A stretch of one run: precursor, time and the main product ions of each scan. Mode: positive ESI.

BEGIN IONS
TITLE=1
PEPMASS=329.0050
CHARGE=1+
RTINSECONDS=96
98.9842 13
174.9920 30
176.9890 14
195.1229 4
250.9998 54
251.8490 2
252.0033 10
252.9967 100
END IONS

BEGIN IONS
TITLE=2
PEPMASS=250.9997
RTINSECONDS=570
82.8971 3
83.0556 3
83.0604 4
98.9842 67
100.0392 3
133.0740 3
139.0521 3
141.1083 3
163.2124 3
174.9920 100
199.0412 4
206.0595 3
240.8622 3
END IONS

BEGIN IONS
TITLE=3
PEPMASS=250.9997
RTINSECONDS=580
59.9466 4
76.9196 4
98.9842 78
100.0724 4
134.0145 3
146.8944 4
163.8522 4
172.7914 5
174.9921 100
191.0080 3
206.9552 3
216.0942 4
230.1286 4
248.1628 4
END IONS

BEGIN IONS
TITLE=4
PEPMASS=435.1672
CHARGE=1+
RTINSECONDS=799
267.0582 25
290.0742 4
294.1054 12
308.0305 12
390.1085 100
391.1119 15
391.2832 3
END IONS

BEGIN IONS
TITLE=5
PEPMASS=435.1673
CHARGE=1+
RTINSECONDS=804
267.0582 26
290.0742 4
294.1054 13
308.0305 13
390.1085 100
391.1117 13
END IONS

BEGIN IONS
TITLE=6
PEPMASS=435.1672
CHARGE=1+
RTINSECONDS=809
267.0583 27
290.0741 5
294.1056 13
308.0306 12
390.1086 100
391.1121 14
END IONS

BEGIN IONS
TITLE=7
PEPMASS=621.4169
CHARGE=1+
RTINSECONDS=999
176.0177 5
199.0332 4
219.0997 4
229.8470 3
251.9010 4
327.0568 3
354.8520 3
391.2843 22
447.2946 4
473.0141 6
484.4311 4
505.3314 5
509.9373 3
562.4176 4
563.3768 13
576.7509 4
621.4171 100
END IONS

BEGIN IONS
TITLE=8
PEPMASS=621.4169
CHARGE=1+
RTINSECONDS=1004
188.1090 2
193.2466 2
242.7466 2
256.0853 3
268.1718 3
292.7868 3
292.9472 2
309.9875 3
310.8940 3
328.9972 3
329.1914 3
341.8926 2
369.2500 3
379.6693 3
389.2510 4
391.2843 17
406.3174 2
414.0033 2
433.7005 2
447.8254 5
472.9852 3
480.3348 3
501.9959 2
505.3386 3
563.3765 8
565.6693 2
598.9387 3
621.4175 100
END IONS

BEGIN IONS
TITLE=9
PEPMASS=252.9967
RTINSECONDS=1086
65.9263 2
89.8732 2
98.0170 2
98.9842 100
136.9493 2
141.0462 2
174.9920 71
175.9962 5
176.9890 65
193.8527 2
205.0623 2
208.0501 2
END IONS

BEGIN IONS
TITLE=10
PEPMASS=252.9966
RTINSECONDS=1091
65.9773 3
70.9398 2
98.9842 100
103.1009 2
113.9489 2
115.8533 2
116.8863 2
154.8176 3
169.8217 2
174.9919 66
175.9951 6
176.9890 64
199.0378 4
203.1929 2
239.9101 3
END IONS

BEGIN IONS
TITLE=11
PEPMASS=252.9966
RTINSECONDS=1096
60.0623 3
62.9304 3
83.0604 5
98.0571 3
98.9841 100
109.0251 3
111.8520 3
142.9278 3
162.0182 3
174.9919 67
175.9952 6
176.9889 55
183.0268 3
204.8445 4
216.8402 3
236.9436 3
END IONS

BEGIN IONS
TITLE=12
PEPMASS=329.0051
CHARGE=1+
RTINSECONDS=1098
98.9841 13
174.9920 31
176.9890 13
250.9998 56
252.0031 12
252.9967 100
END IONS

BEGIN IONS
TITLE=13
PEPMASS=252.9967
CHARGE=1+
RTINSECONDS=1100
56.9401 3
60.0005 3
96.9428 3
98.9841 100
111.9641 4
123.1458 4
159.9107 4
174.9919 69
175.9948 5
176.9889 74
199.0455 4
247.2063 4
END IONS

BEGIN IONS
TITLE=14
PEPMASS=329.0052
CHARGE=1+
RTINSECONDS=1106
98.9841 11
174.9919 31
176.9889 13
250.9996 52
252.0031 11
252.9966 100
292.9507 2
END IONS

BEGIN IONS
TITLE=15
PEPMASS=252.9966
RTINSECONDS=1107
60.0349 6
61.9501 7
80.0413 6
84.9666 7
86.9817 6
92.9460 7
97.9868 6
98.9841 100
139.0533 6
148.0443 7
152.2001 7
174.9920 66
176.9890 63
185.9145 6
208.0710 6
END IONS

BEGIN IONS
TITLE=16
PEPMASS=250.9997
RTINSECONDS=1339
56.9310 4
58.9049 5
69.9222 4
75.0607 5
80.9708 5
83.9640 5
89.8752 5
94.9695 4
98.9841 61
107.9552 5
114.1306 5
139.9721 5
153.0689 6
154.1909 5
174.9919 100
199.0615 6
200.1077 4
217.9739 4
223.2254 5
225.2830 5
233.0361 6
END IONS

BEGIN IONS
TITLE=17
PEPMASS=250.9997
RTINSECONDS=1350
82.0061 5
89.9431 5
90.8969 5
98.9842 54
143.9241 5
146.8539 4
174.9920 100
186.1427 6
195.8412 5
199.0605 6
239.0102 6
247.9621 6
END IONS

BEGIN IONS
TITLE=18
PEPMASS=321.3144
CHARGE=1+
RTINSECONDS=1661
76.8861 3
77.0731 3
101.9453 3
106.1318 3
119.1506 3
121.0172 3
133.8607 3
151.0638 3
153.0638 4
200.0251 3
207.2098 4
208.0994 4
251.9505 4
256.1019 4
256.1729 5
256.1909 4
287.7948 3
303.3042 100
END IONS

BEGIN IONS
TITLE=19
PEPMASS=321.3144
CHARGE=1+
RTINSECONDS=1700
93.0454 3
100.9111 3
121.0956 3
141.0213 3
184.8161 3
207.2112 4
209.1647 4
255.2760 3
256.1339 4
260.1627 3
279.9874 4
292.9016 4
303.3040 100
304.3076 12
END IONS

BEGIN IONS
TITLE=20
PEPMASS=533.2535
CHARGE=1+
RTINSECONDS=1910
201.7971 6
221.8908 7
256.1153 8
257.2144 5
272.1769 6
275.0887 6
292.8632 6
292.9244 6
329.0753 9
415.8864 5
433.2384 22
440.2178 5
447.9085 7
460.2237 27
461.2321 100
462.2369 25
475.2429 6
476.2558 25
477.2631 17
483.5735 6
504.2504 10
505.2582 12
END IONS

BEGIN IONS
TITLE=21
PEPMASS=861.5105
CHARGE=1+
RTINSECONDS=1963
241.9187 2
251.9457 5
256.1835 3
292.8448 3
383.9347 3
415.4692 3
418.9443 5
505.9231 3
543.2910 100
544.2949 23
559.2859 69
560.2903 14
600.6371 3
606.7407 3
617.5837 3
644.9777 5
697.6281 3
756.5298 3
790.8021 3
802.4038 4
806.0742 3
824.5609 4
854.9860 3
END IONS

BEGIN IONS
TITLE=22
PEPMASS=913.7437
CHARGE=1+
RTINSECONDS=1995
292.9298 3
329.0880 3
405.1354 3
447.9273 3
469.2780 5
472.9462 3
495.3250 3
523.3226 5
613.4759 6
614.4814 16
615.4944 88
616.4981 47
617.4983 4
631.3292 38
632.3320 10
645.0200 4
655.4894 6
656.4930 17
657.3495 5
657.5052 54
658.5083 19
659.3599 10
685.3749 100
686.3789 33
717.8626 2
751.5315 11
752.5312 5
760.1831 2
END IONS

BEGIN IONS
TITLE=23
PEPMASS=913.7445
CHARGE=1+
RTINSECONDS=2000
251.9654 3
256.2392 3
292.8446 3
329.0957 4
418.9463 3
447.9360 4
583.9036 3
613.4816 5
614.4822 18
615.4948 92
616.4987 38
617.4985 5
631.3292 39
632.3334 12
645.0284 7
652.9489 3
655.4904 7
656.4936 19
657.3436 5
657.5054 51
658.5079 18
659.3568 6
683.3160 3
685.3753 100
686.3805 29
751.5286 8
752.5287 5
802.4386 4
END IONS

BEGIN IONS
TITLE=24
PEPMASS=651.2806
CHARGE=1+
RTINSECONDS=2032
199.0697 2
292.8330 2
447.9055 2
497.7489 2
503.2442 5
583.3334 2
591.2608 31
592.2648 4
608.2625 3
609.2706 100
610.2748 15
644.9805 3
END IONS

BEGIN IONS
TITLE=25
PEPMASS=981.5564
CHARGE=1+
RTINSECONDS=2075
292.8663 2
447.9268 2
517.2786 7
543.2921 2
645.0074 4
679.3302 100
680.3326 28
705.3456 37
706.3486 13
802.4592 3
819.5008 10
820.5089 5
972.3613 2
975.4385 6
975.5938 3
END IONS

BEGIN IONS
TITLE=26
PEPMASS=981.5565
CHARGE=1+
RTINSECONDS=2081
290.9212 3
292.9390 3
292.9879 3
329.1077 3
404.7364 3
447.9455 5
452.4260 3
472.9331 4
511.1234 3
517.2778 8
538.0897 3
579.4615 3
645.0449 5
679.3304 100
680.3334 25
705.3452 37
706.3489 13
743.5807 4
802.4581 4
818.1574 3
819.5027 7
820.5000 6
840.4907 3
963.8900 3
975.2995 6
975.3438 6
975.4793 6
975.5580 6
END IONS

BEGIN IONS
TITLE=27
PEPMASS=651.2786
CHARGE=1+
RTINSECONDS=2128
251.9615 2
329.0916 3
447.9293 3
503.2423 3
591.2586 36
608.2649 3
609.2682 100
610.2733 15
633.2764 3
645.0140 4
END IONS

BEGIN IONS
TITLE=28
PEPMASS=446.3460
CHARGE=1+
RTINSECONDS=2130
135.9512 5
166.2076 5
186.8049 5
220.9316 6
224.9638 5
251.9624 6
255.2650 5
256.0413 7
256.0664 7
256.0880 6
292.8510 10
296.7157 6
298.1234 5
318.1224 6
339.7904 6
373.6857 9
384.9655 5
418.9397 7
428.3355 100
429.3386 20
END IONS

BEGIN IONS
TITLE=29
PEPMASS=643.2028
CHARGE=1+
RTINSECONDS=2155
179.8679 3
185.8602 4
199.0808 4
251.9677 5
256.0578 4
256.2179 4
256.2275 4
257.8438 5
264.1862 4
292.7784 4
292.8999 4
359.1736 4
361.6952 3
411.4857 4
431.5089 5
447.9415 6
520.0377 3
547.7308 4
556.1416 4
563.8409 4
583.6131 4
587.4785 5
615.2076 100
616.2106 22
END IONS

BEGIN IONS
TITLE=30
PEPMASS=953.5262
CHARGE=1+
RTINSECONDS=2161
251.9632 3
256.1161 2
256.1377 2
292.7534 3
418.9302 3
447.9372 3
538.0901 3
588.2234 3
615.2094 8
616.2112 3
619.2366 2
629.2245 4
643.2030 100
644.2055 26
645.0297 4
647.2346 7
674.2173 5
675.2290 80
676.2324 13
755.8691 2
802.4842 4
835.4984 7
870.3723 2
873.8054 2
893.5097 4
894.5091 3
921.5003 16
925.5280 3
END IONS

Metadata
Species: Palmaria palmata
Mass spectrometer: LTQ Orbitrap
Sample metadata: material: seaweed tissue extract; extract: ethyl acetate
Data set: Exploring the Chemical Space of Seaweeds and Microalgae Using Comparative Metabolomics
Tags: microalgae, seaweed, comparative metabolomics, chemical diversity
